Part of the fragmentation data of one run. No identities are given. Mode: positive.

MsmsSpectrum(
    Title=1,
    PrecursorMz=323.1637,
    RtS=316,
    peakList={97.094: 109, 99.082: 146, 103.054: 124, 113.092: 117, 125.060: 124, 146.075: 117, 151.077: 117, 153.096: 120, 155.077: 106, 157.102: 109, 161.064: 124, 161.096: 109, 163.078: 164, 165.094: 120, 171.084: 106, 176.083: 295, 177.089: 124, 201.091: 113, 203.108: 109, 237.124: 124, 241.090: 120, 249.092: 117, 264.107: 109, 295.217: 124, 306.167: 120, 308.147: 109, 321.152: 160, 323.165: 999}
)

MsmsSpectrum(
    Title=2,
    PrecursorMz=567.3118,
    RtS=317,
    peakList={91.058: 179, 97.065: 158, 164.095: 168, 180.105: 163, 227.049: 168, 251.150: 184, 261.187: 168, 284.150: 189, 287.120: 205, 295.228: 189, 299.172: 179, 305.179: 184, 317.185: 174, 325.212: 210, 335.098: 163, 339.153: 273, 341.206: 189, 361.227: 168, 423.287: 184, 455.228: 179, 471.306: 163, 533.302: 189, 548.335: 189, 564.307: 163, 564.372: 216, 565.340: 389, 565.368: 479, 567.314: 999}
)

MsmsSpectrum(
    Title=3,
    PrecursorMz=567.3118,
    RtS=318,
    peakList={122.109: 350, 151.100: 262, 157.082: 241, 165.150: 226, 173.126: 248, 221.153: 416, 227.061: 292, 240.161: 277, 259.163: 241, 263.050: 226, 267.160: 408, 281.155: 255, 299.128: 255, 312.151: 321, 363.238: 241, 381.224: 270, 391.203: 241, 395.702: 233, 403.201: 233, 407.194: 233, 417.155: 262, 451.275: 241, 549.308: 262, 564.347: 248, 565.335: 554, 565.351: 292, 565.369: 635, 567.313: 999}
)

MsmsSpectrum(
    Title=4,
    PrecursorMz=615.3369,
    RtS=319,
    peakList={95.115: 403, 155.106: 586, 181.130: 376, 189.113: 504, 227.128: 715, 229.121: 440, 239.125: 376, 253.141: 449, 255.123: 394, 267.159: 339, 273.145: 339, 295.224: 367, 299.162: 431, 306.125: 376, 317.169: 449, 383.240: 394, 427.231: 641, 428.234: 358, 443.213: 348, 507.276: 394, 561.319: 568, 579.309: 586, 581.323: 348, 597.331: 541, 598.333: 504, 601.422: 376, 612.340: 999, 613.349: 641}
)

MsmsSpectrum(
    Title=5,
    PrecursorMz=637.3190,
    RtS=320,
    peakList={124.086: 101, 161.128: 95, 179.144: 111, 191.103: 98, 208.110: 92, 211.131: 126, 240.123: 98, 269.167: 123, 272.257: 104, 279.174: 111, 283.034: 101, 291.152: 126, 297.212: 95, 312.224: 114, 332.202: 101, 386.209: 95, 397.177: 95, 417.192: 98, 435.240: 95, 463.210: 149, 565.247: 117, 599.392: 95, 619.327: 111, 623.391: 101, 634.351: 111, 635.330: 174, 635.384: 161, 637.320: 999}
)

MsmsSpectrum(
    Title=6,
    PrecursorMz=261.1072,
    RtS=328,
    peakList={86.087: 46, 111.081: 194, 113.067: 225, 122.107: 163, 127.110: 178, 177.161: 155, 179.101: 248, 189.114: 163, 206.129: 178, 208.135: 147, 225.186: 186, 227.154: 147, 227.193: 170, 233.011: 147, 239.100: 209, 243.203: 186, 244.192: 147, 255.091: 124, 261.110: 999}
)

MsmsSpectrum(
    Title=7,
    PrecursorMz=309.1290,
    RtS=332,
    peakList={81.072: 29, 87.090: 49, 100.082: 48, 124.084: 44, 125.099: 58, 127.110: 35, 145.123: 41, 150.137: 37, 151.095: 41, 165.124: 35, 174.102: 37, 175.063: 29, 189.071: 29, 225.150: 28, 257.156: 31, 263.166: 35, 275.192: 37, 279.124: 42, 289.178: 32, 289.249: 29, 290.154: 34, 290.178: 32, 291.190: 34, 293.140: 32, 293.176: 31, 293.210: 74, 307.198: 29, 309.130: 999}
)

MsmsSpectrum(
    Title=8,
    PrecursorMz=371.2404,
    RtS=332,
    peakList={107.087: 158, 109.100: 91, 111.080: 100, 123.041: 97, 125.100: 84, 126.099: 103, 127.109: 84, 135.088: 58, 169.117: 74, 189.113: 352, 203.186: 94, 204.101: 87, 215.164: 74, 227.131: 162, 228.130: 61, 229.202: 74, 296.224: 81, 307.283: 91, 309.188: 71, 319.124: 71, 337.233: 58, 343.144: 65, 351.296: 61, 355.091: 71, 369.213: 100, 369.264: 65, 369.364: 103, 371.242: 999}
)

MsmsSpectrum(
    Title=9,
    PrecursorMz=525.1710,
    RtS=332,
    peakList={99.050: 46, 99.080: 52, 101.064: 40, 106.049: 149, 113.065: 43, 119.087: 50, 168.076: 44, 181.111: 40, 184.093: 58, 215.018: 39, 217.090: 38, 225.141: 43, 254.153: 40, 264.198: 48, 277.112: 39, 299.199: 54, 317.078: 42, 342.265: 51, 360.271: 44, 361.269: 109, 369.199: 44, 383.160: 40, 437.203: 43, 463.311: 42, 470.324: 43, 473.279: 40, 518.814: 44, 525.173: 999}
)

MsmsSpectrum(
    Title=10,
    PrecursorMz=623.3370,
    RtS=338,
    peakList={99.044: 99, 156.072: 105, 161.133: 111, 165.093: 96, 167.106: 123, 193.123: 117, 201.159: 90, 205.152: 132, 211.096: 123, 213.109: 96, 251.162: 111, 253.142: 90, 256.180: 96, 287.156: 93, 287.194: 102, 292.002: 120, 293.214: 111, 307.171: 102, 308.205: 93, 377.190: 93, 387.250: 93, 393.949: 99, 396.221: 108, 407.338: 93, 435.231: 123, 621.331: 153, 621.350: 150, 623.340: 999}
)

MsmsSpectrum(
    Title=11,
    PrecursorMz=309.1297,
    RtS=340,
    peakList={81.038: 51, 89.065: 36, 97.102: 31, 105.071: 46, 111.066: 33, 123.073: 33, 151.100: 36, 152.102: 33, 153.096: 36, 164.094: 33, 167.111: 31, 171.104: 32, 175.142: 31, 189.114: 34, 192.140: 31, 207.141: 45, 207.214: 34, 211.136: 73, 265.199: 47, 275.198: 43, 291.193: 36, 291.255: 37, 293.140: 31, 293.179: 71, 293.211: 228, 293.248: 45, 294.215: 52, 309.130: 999}
)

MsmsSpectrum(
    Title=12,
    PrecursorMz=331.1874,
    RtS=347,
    peakList={97.100: 295, 113.060: 365, 121.064: 217, 137.135: 209, 139.110: 209, 143.106: 235, 149.058: 547, 149.097: 217, 150.068: 200, 152.076: 200, 155.109: 295, 169.076: 200, 175.147: 200, 193.203: 304, 210.117: 269, 219.211: 261, 235.205: 235, 237.222: 269, 260.247: 226, 267.230: 235, 275.202: 252, 289.182: 209, 295.221: 348, 295.259: 287, 302.166: 269, 313.246: 217, 313.272: 217, 331.186: 999}
)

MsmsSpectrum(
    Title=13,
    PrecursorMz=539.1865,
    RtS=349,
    peakList={81.034: 75, 125.094: 101, 127.077: 75, 161.133: 77, 167.108: 101, 175.158: 101, 177.132: 75, 181.127: 75, 188.152: 82, 191.086: 77, 191.188: 98, 228.134: 101, 271.118: 80, 279.155: 77, 289.114: 72, 313.222: 84, 349.168: 70, 366.191: 70, 369.247: 72, 437.258: 70, 481.232: 108, 484.063: 87, 503.382: 72, 523.329: 105, 536.335: 75, 537.305: 129, 537.347: 124, 539.190: 999}
)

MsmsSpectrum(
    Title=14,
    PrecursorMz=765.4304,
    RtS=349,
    peakList={105.067: 439, 154.094: 378, 157.089: 353, 189.109: 414, 223.139: 378, 230.157: 402, 250.110: 366, 287.234: 439, 289.175: 378, 296.077: 366, 325.201: 402, 339.219: 414, 341.224: 439, 401.234: 463, 423.210: 378, 455.196: 451, 455.371: 366, 465.247: 378, 503.319: 427, 545.318: 390, 561.294: 414, 568.286: 378, 577.325: 366, 577.359: 366, 579.373: 378, 746.460: 536, 763.405: 512, 763.438: 999}
)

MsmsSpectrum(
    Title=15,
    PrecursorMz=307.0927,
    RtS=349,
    peakList={97.102: 333, 105.037: 368, 113.060: 471, 114.066: 287, 117.072: 310, 123.117: 390, 153.088: 597, 163.079: 482, 164.087: 436, 165.091: 333, 165.186: 413, 171.103: 299, 175.118: 264, 181.125: 368, 193.120: 390, 205.118: 241, 207.143: 230, 215.144: 230, 239.103: 333, 245.074: 321, 245.192: 241, 253.117: 299, 261.196: 299, 271.082: 310, 278.314: 310, 288.211: 241, 291.197: 999, 307.096: 964}
)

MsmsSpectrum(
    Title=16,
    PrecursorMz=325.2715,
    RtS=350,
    peakList={95.089: 999, 99.080: 624, 119.084: 799, 123.114: 675, 127.113: 599, 141.054: 924, 141.088: 599, 145.046: 675, 151.104: 675, 177.172: 974, 189.164: 799, 191.141: 699, 193.087: 799, 211.131: 650, 213.054: 749, 229.121: 575, 238.226: 699, 245.073: 699, 251.231: 650, 252.173: 599, 261.257: 650, 307.098: 549, 307.159: 599, 307.266: 724, 308.264: 874, 309.234: 549, 309.279: 824, 323.153: 974}
)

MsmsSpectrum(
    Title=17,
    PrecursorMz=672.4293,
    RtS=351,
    peakList={115.053: 553, 159.119: 625, 256.164: 553, 273.175: 625, 276.174: 553, 277.194: 625, 286.168: 553, 297.184: 571, 313.204: 535, 322.044: 517, 334.208: 589, 337.222: 589, 339.192: 517, 359.223: 535, 425.299: 553, 431.291: 607, 433.210: 535, 447.283: 589, 448.311: 571, 463.285: 571, 467.319: 589, 504.342: 767, 531.303: 607, 575.347: 589, 621.299: 607, 658.440: 767, 669.416: 625, 670.381: 999}
)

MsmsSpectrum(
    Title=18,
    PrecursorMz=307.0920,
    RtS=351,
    peakList={99.084: 250, 107.081: 562, 109.104: 583, 137.132: 458, 156.979: 437, 163.077: 999, 169.047: 520, 179.104: 583, 181.063: 624, 215.163: 479, 231.057: 416, 231.133: 125, 291.173: 291, 292.234: 645, 292.816: 270, 305.240: 583, 307.092: 437}
)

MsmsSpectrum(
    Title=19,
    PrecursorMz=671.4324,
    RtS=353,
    peakList={151.112: 519, 163.088: 594, 171.120: 569, 173.058: 443, 181.122: 392, 187.118: 417, 189.095: 632, 223.122: 405, 227.135: 405, 233.133: 607, 325.072: 405, 329.063: 468, 332.188: 443, 363.213: 607, 371.189: 493, 379.220: 417, 415.230: 480, 449.310: 417, 463.301: 607, 464.183: 455, 497.290: 607, 511.337: 519, 512.277: 417, 651.385: 493, 653.420: 468, 655.424: 430, 669.387: 999, 669.442: 430}
)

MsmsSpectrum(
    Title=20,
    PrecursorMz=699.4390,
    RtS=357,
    peakList={80.094: 66, 123.081: 85, 145.104: 64, 163.077: 83, 168.072: 62, 189.128: 66, 191.114: 68, 212.148: 74, 249.178: 66, 257.076: 66, 275.136: 79, 285.192: 64, 289.134: 72, 374.183: 64, 391.226: 64, 455.231: 70, 493.259: 64, 510.324: 128, 511.339: 112, 522.759: 72, 524.303: 64, 527.354: 62, 629.347: 66, 681.445: 99, 696.364: 79, 697.360: 97, 697.421: 134, 699.443: 999}
)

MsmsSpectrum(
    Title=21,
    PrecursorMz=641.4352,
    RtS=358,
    peakList={97.027: 221, 107.085: 215, 121.103: 239, 137.132: 281, 155.138: 263, 173.124: 209, 175.144: 251, 201.130: 209, 230.174: 251, 239.143: 215, 241.165: 299, 263.182: 209, 273.187: 209, 318.794: 275, 357.135: 209, 378.715: 221, 399.243: 227, 435.328: 347, 473.197: 227, 481.299: 341, 493.297: 275, 580.422: 221, 609.396: 227, 623.435: 215, 624.430: 401, 638.370: 227, 639.354: 275, 641.433: 999}
)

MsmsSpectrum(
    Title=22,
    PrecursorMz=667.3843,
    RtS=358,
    peakList={163.114: 221, 169.101: 293, 227.061: 271, 235.165: 235, 253.205: 307, 259.124: 228, 268.178: 243, 299.141: 214, 311.209: 214, 315.128: 285, 329.218: 228, 337.217: 221, 338.181: 235, 347.228: 271, 355.158: 221, 365.139: 999, 366.145: 328, 383.201: 214, 427.269: 235, 429.323: 228, 435.348: 250, 462.527: 214, 503.752: 264, 504.709: 221, 520.289: 243, 653.388: 285, 664.435: 214, 665.410: 378}
)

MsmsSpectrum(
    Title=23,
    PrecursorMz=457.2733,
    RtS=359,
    peakList={137.128: 168, 189.112: 183, 253.189: 198, 256.218: 198, 265.144: 252, 267.158: 206, 272.112: 191, 279.144: 183, 291.213: 183, 293.208: 244, 299.192: 160, 311.177: 198, 339.225: 183, 344.199: 191, 381.269: 198, 397.244: 183, 406.771: 160, 433.268: 221, 436.724: 183, 438.296: 259, 439.272: 198, 439.322: 168, 449.746: 221, 451.246: 175, 455.189: 206, 455.223: 160, 455.368: 206, 457.275: 999}
)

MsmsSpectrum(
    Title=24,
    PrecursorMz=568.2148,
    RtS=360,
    peakList={97.098: 218, 98.068: 236, 141.092: 188, 149.060: 981, 150.062: 412, 177.105: 206, 193.085: 823, 208.143: 182, 215.093: 176, 227.148: 285, 229.145: 194, 269.088: 182, 273.164: 176, 276.127: 176, 341.104: 999, 342.105: 575, 391.190: 182, 399.229: 188, 421.215: 182, 426.229: 188, 453.353: 297, 467.292: 230, 553.331: 236, 555.703: 242, 565.302: 230, 566.289: 236, 566.427: 254, 568.214: 260}
)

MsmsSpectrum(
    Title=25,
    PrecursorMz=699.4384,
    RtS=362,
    peakList={105.033: 75, 141.147: 77, 163.075: 999, 164.077: 165, 171.104: 95, 173.135: 70, 187.145: 73, 202.128: 81, 223.140: 75, 273.141: 68, 325.118: 68, 337.280: 81, 343.152: 475, 344.158: 141, 357.251: 73, 360.188: 88, 361.187: 70, 365.134: 75, 413.259: 86, 527.298: 70, 528.721: 95, 560.200: 68, 661.432: 90, 663.395: 68, 683.442: 81, 696.493: 73, 697.406: 134, 699.433: 123}
)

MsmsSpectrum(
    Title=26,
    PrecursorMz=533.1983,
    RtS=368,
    peakList={105.033: 377, 143.091: 121, 163.074: 420, 167.106: 104, 179.007: 104, 179.107: 111, 184.074: 114, 209.070: 121, 219.135: 98, 231.117: 124, 261.129: 145, 264.156: 128, 277.075: 131, 280.084: 121, 298.229: 121, 301.109: 124, 346.194: 104, 361.169: 128, 362.128: 999, 363.143: 259, 381.108: 101, 399.112: 202, 471.280: 111, 503.133: 293, 505.153: 138, 521.145: 141, 531.263: 108, 531.330: 111}
)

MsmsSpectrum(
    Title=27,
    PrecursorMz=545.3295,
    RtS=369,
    peakList={121.066: 293, 139.073: 262, 149.099: 270, 157.085: 262, 172.112: 341, 175.095: 349, 184.079: 285, 213.109: 856, 227.128: 959, 247.208: 341, 333.364: 278, 337.215: 262, 337.281: 325, 353.232: 254, 355.166: 262, 357.225: 563, 362.132: 270, 371.241: 888, 375.687: 309, 383.211: 999, 401.213: 611, 403.307: 341, 417.257: 254, 447.271: 333, 527.327: 904, 528.319: 341, 543.327: 349, 543.366: 254}
)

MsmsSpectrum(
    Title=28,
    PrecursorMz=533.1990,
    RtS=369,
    peakList={93.067: 173, 97.069: 204, 105.035: 364, 127.149: 204, 133.063: 228, 161.136: 210, 163.074: 314, 175.076: 210, 175.097: 179, 225.097: 185, 227.136: 173, 245.139: 179, 249.097: 253, 261.077: 179, 263.244: 216, 270.132: 197, 343.258: 173, 362.126: 999, 364.113: 210, 372.248: 197, 394.194: 191, 400.135: 179, 415.295: 191, 447.283: 210, 503.137: 234, 504.148: 234, 531.338: 228, 531.369: 247}
)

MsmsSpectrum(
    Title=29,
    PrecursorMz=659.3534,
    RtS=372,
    peakList={125.103: 166, 134.095: 161, 141.081: 161, 163.117: 237, 206.104: 222, 210.106: 232, 215.147: 207, 242.224: 182, 243.288: 166, 317.216: 166, 341.280: 166, 365.136: 999, 372.691: 182, 396.753: 187, 407.198: 237, 407.254: 192, 417.329: 172, 450.298: 192, 453.340: 197, 468.330: 177, 469.346: 202, 522.285: 222, 622.405: 166, 640.417: 267, 641.412: 267, 642.417: 192, 643.460: 172, 657.433: 282}
)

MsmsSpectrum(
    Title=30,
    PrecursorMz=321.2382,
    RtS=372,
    peakList={97.120: 202, 133.102: 165, 151.112: 147, 153.133: 141, 185.129: 61, 185.156: 165, 186.198: 251, 232.173: 147, 249.143: 147, 263.240: 123, 275.202: 178, 284.158: 135, 287.133: 116, 290.225: 178, 303.233: 86, 303.261: 141, 305.206: 172, 319.212: 202, 321.241: 999}
)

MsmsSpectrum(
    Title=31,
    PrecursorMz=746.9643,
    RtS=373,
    peakList={89.058: 510, 133.085: 656, 155.106: 437, 163.078: 552, 165.109: 375, 177.113: 999, 213.106: 375, 247.205: 593, 263.147: 364, 283.173: 500, 289.053: 375, 291.233: 468, 318.250: 385, 401.218: 448, 407.203: 479, 415.227: 468, 451.230: 614, 459.273: 395, 495.255: 583, 524.586: 364, 538.405: 375, 555.321: 364, 617.328: 375, 639.350: 500, 711.374: 395, 738.461: 520, 744.492: 635, 745.404: 500}
)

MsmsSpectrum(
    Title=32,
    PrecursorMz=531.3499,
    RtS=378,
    peakList={91.053: 380, 125.118: 362, 127.111: 318, 143.105: 548, 189.109: 601, 189.139: 371, 202.149: 407, 227.129: 557, 245.138: 866, 247.123: 380, 271.151: 336, 311.258: 521, 343.247: 628, 350.177: 371, 355.242: 300, 360.244: 300, 367.182: 300, 369.229: 866, 371.242: 999, 372.243: 398, 387.239: 849, 388.242: 362, 401.192: 300, 513.340: 866, 514.344: 486, 515.337: 336, 529.315: 442, 529.347: 327}
)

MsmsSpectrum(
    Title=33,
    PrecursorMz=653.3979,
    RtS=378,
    peakList={127.102: 62, 184.073: 443, 187.118: 64, 217.117: 59, 239.167: 59, 255.120: 68, 269.190: 59, 281.205: 83, 332.213: 64, 384.220: 59, 385.177: 59, 439.342: 76, 465.294: 138, 465.301: 79, 466.298: 62, 489.313: 72, 601.877: 68, 603.339: 66, 609.319: 61, 609.365: 104, 610.361: 70, 615.266: 62, 617.362: 61, 621.414: 72, 635.396: 72, 638.418: 93, 651.388: 79, 653.402: 999}
)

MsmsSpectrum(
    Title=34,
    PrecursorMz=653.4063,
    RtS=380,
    peakList={99.041: 92, 119.052: 76, 121.064: 92, 133.100: 92, 152.127: 86, 184.071: 999, 193.122: 123, 209.151: 89, 227.124: 128, 267.174: 81, 275.206: 120, 279.268: 94, 315.124: 84, 319.690: 99, 332.271: 92, 339.123: 81, 421.269: 78, 468.318: 97, 497.314: 86, 517.368: 81, 625.830: 78, 635.419: 102, 637.400: 125, 637.602: 78, 649.484: 89, 651.377: 78, 651.431: 144, 653.407: 384}
)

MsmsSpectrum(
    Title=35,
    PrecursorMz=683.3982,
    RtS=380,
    peakList={85.070: 164, 119.078: 150, 121.062: 164, 224.115: 154, 229.174: 159, 267.090: 154, 268.181: 136, 287.103: 145, 299.182: 150, 322.127: 145, 357.248: 168, 365.246: 150, 370.141: 141, 384.203: 145, 419.254: 150, 449.251: 227, 451.272: 164, 453.322: 159, 459.282: 177, 621.374: 141, 637.357: 522, 638.359: 440, 659.726: 159, 662.475: 164, 680.413: 200, 680.933: 223, 681.434: 286, 683.400: 999}
)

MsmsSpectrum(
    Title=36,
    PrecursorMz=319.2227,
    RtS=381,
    peakList={143.096: 85, 167.013: 135, 179.059: 70, 199.119: 170, 216.882: 70, 226.123: 77, 245.069: 124, 246.066: 112, 253.246: 108, 256.205: 97, 263.085: 54, 264.237: 43, 283.269: 147, 303.053: 128, 308.146: 163, 317.160: 93, 317.215: 128, 317.696: 27, 319.222: 999}
)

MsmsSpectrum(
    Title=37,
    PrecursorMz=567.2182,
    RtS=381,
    peakList={145.090: 259, 155.111: 214, 175.110: 244, 183.135: 297, 205.118: 282, 227.085: 214, 248.110: 229, 274.186: 275, 290.202: 229, 297.123: 259, 311.304: 236, 319.196: 206, 319.221: 389, 327.222: 252, 347.103: 343, 380.271: 229, 381.231: 236, 398.194: 229, 408.207: 229, 410.239: 221, 423.295: 221, 535.364: 244, 553.237: 229, 564.359: 267, 565.330: 343, 565.380: 320, 565.450: 236, 567.219: 999}
)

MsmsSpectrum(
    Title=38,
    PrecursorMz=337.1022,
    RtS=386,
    peakList={95.045: 204, 133.084: 151, 142.932: 189, 163.030: 265, 177.127: 129, 191.150: 204, 197.154: 159, 213.162: 204, 225.175: 129, 253.107: 242, 257.310: 166, 267.087: 159, 276.122: 265, 289.216: 166, 291.075: 121, 337.103: 999}
)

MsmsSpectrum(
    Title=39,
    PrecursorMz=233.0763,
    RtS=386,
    peakList={161.101: 161, 197.121: 200, 201.117: 561, 210.972: 223, 215.161: 46, 217.128: 215, 217.161: 154, 233.076: 999}
)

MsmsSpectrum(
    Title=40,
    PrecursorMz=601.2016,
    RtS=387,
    peakList={99.118: 98, 102.064: 104, 137.133: 90, 165.083: 84, 165.137: 84, 169.104: 127, 179.182: 93, 183.114: 98, 197.116: 104, 233.075: 234, 234.080: 90, 235.132: 73, 243.139: 107, 245.137: 84, 253.079: 87, 261.158: 76, 275.071: 96, 275.160: 79, 299.207: 129, 305.200: 76, 381.093: 146, 387.165: 84, 389.221: 84, 452.253: 107, 480.179: 135, 583.378: 84, 599.358: 144, 601.207: 999}
)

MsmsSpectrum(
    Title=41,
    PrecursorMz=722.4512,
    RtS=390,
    peakList={135.081: 133, 155.148: 172, 184.071: 999, 184.134: 109, 190.058: 113, 191.097: 113, 213.112: 117, 271.177: 152, 273.135: 113, 305.234: 137, 319.228: 113, 319.385: 152, 365.261: 117, 409.201: 125, 417.184: 117, 435.323: 152, 436.238: 133, 468.319: 129, 491.231: 176, 491.310: 140, 547.352: 109, 599.314: 125, 607.896: 117, 688.462: 117, 719.458: 113, 720.447: 273, 720.515: 203, 722.455: 140}
)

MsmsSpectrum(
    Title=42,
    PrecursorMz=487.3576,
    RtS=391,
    peakList={85.105: 63, 91.049: 75, 124.118: 73, 127.149: 80, 133.084: 140, 135.116: 78, 141.166: 65, 161.131: 78, 177.153: 68, 181.084: 80, 183.062: 65, 205.090: 70, 217.152: 70, 219.146: 75, 221.132: 83, 237.222: 68, 241.134: 78, 263.237: 80, 307.210: 78, 351.207: 65, 391.286: 103, 421.315: 73, 422.133: 80, 453.318: 65, 455.934: 68, 484.310: 70, 485.340: 93, 487.358: 999}
)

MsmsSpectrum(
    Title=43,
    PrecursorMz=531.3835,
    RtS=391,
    peakList={89.061: 104, 91.047: 78, 95.087: 86, 97.118: 97, 109.067: 76, 109.108: 89, 134.087: 112, 165.094: 83, 169.083: 91, 189.126: 107, 201.145: 86, 227.127: 133, 230.120: 78, 299.096: 70, 323.233: 89, 333.205: 70, 334.201: 73, 337.274: 73, 375.213: 86, 375.255: 83, 439.321: 91, 469.332: 70, 474.346: 70, 498.332: 78, 513.351: 91, 529.321: 120, 529.375: 149, 531.384: 999}
)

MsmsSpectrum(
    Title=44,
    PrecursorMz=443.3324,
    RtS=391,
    peakList={89.080: 123, 93.067: 115, 95.045: 123, 121.064: 107, 127.045: 99, 159.065: 107, 161.078: 115, 177.124: 123, 191.108: 147, 221.994: 95, 231.173: 131, 265.228: 107, 283.175: 95, 299.255: 95, 305.095: 143, 305.164: 103, 349.175: 115, 364.174: 163, 371.265: 99, 388.741: 135, 391.309: 123, 409.290: 95, 423.340: 103, 425.328: 166, 426.300: 95, 426.333: 135, 441.316: 408, 443.336: 999}
)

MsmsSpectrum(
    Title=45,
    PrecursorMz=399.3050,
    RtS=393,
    peakList={97.063: 73, 111.083: 76, 177.113: 95, 181.055: 95, 182.995: 70, 188.997: 76, 189.117: 92, 192.139: 67, 195.115: 73, 237.225: 76, 242.047: 60, 243.126: 95, 252.167: 82, 255.056: 89, 259.233: 82, 265.092: 73, 273.181: 86, 274.140: 98, 275.070: 63, 276.161: 111, 329.207: 82, 334.197: 57, 353.183: 54, 365.269: 70, 382.305: 54, 397.284: 82, 397.376: 67, 399.310: 999}
)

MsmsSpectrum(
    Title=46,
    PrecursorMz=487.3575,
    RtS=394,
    peakList={95.084: 67, 111.079: 44, 119.087: 44, 123.081: 77, 125.058: 66, 153.084: 52, 173.084: 44, 177.108: 52, 201.012: 50, 245.136: 46, 279.224: 66, 285.125: 46, 291.159: 58, 297.185: 54, 299.148: 60, 362.735: 50, 373.202: 52, 384.184: 48, 385.204: 50, 387.247: 66, 419.147: 85, 453.329: 69, 467.358: 67, 468.319: 48, 484.365: 50, 485.271: 50, 485.343: 85, 487.357: 999}
)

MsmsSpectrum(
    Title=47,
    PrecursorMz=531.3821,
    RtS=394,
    peakList={93.073: 60, 95.089: 44, 121.066: 48, 125.096: 42, 195.096: 45, 217.199: 54, 241.127: 44, 260.997: 41, 263.115: 41, 273.270: 42, 278.134: 44, 286.149: 44, 330.223: 44, 331.157: 41, 339.178: 41, 339.230: 62, 341.242: 57, 357.230: 57, 361.310: 45, 417.253: 56, 429.658: 41, 431.244: 59, 437.366: 44, 462.236: 41, 497.323: 51, 509.323: 41, 529.354: 44, 531.387: 999}
)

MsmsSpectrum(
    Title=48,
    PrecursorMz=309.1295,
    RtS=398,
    peakList={81.068: 87, 83.085: 74, 85.114: 97, 93.075: 87, 97.102: 84, 107.069: 74, 109.094: 81, 111.116: 74, 119.091: 122, 128.150: 81, 133.070: 84, 137.097: 113, 143.103: 90, 153.094: 103, 157.116: 87, 168.147: 64, 173.116: 77, 183.154: 97, 194.112: 71, 221.188: 64, 249.112: 84, 263.082: 64, 290.144: 68, 291.270: 55, 291.329: 110, 293.252: 71, 307.161: 81, 309.129: 999}
)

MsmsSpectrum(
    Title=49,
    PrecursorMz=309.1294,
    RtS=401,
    peakList={91.051: 83, 139.112: 61, 156.147: 93, 183.132: 106, 183.170: 70, 197.151: 70, 221.123: 90, 259.073: 74, 265.140: 45, 265.244: 74, 275.229: 83, 277.871: 80, 288.914: 58, 291.251: 70, 291.278: 48, 293.258: 90, 307.154: 74, 307.213: 135, 309.130: 999}
)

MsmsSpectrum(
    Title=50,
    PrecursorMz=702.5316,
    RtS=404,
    peakList={89.058: 210, 97.102: 121, 113.134: 125, 117.107: 113, 133.086: 303, 173.071: 121, 177.094: 142, 177.113: 206, 180.126: 113, 183.206: 117, 184.074: 222, 196.101: 190, 196.143: 142, 271.263: 267, 312.215: 154, 324.239: 125, 333.161: 117, 376.243: 129, 399.224: 125, 399.260: 125, 424.333: 129, 445.235: 158, 503.301: 117, 561.399: 125, 683.449: 125, 685.496: 352, 699.451: 138, 702.536: 999}
)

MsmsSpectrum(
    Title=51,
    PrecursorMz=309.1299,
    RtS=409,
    peakList={95.085: 79, 107.066: 125, 126.099: 146, 136.054: 130, 153.005: 100, 167.030: 113, 193.164: 138, 208.074: 92, 213.010: 113, 229.166: 67, 248.853: 67, 252.191: 71, 259.864: 146, 262.832: 59, 264.867: 113, 267.167: 59, 270.062: 176, 309.130: 999}
)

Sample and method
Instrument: maXis
Method: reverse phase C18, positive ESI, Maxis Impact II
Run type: blank
Project: Lululemon clothes study
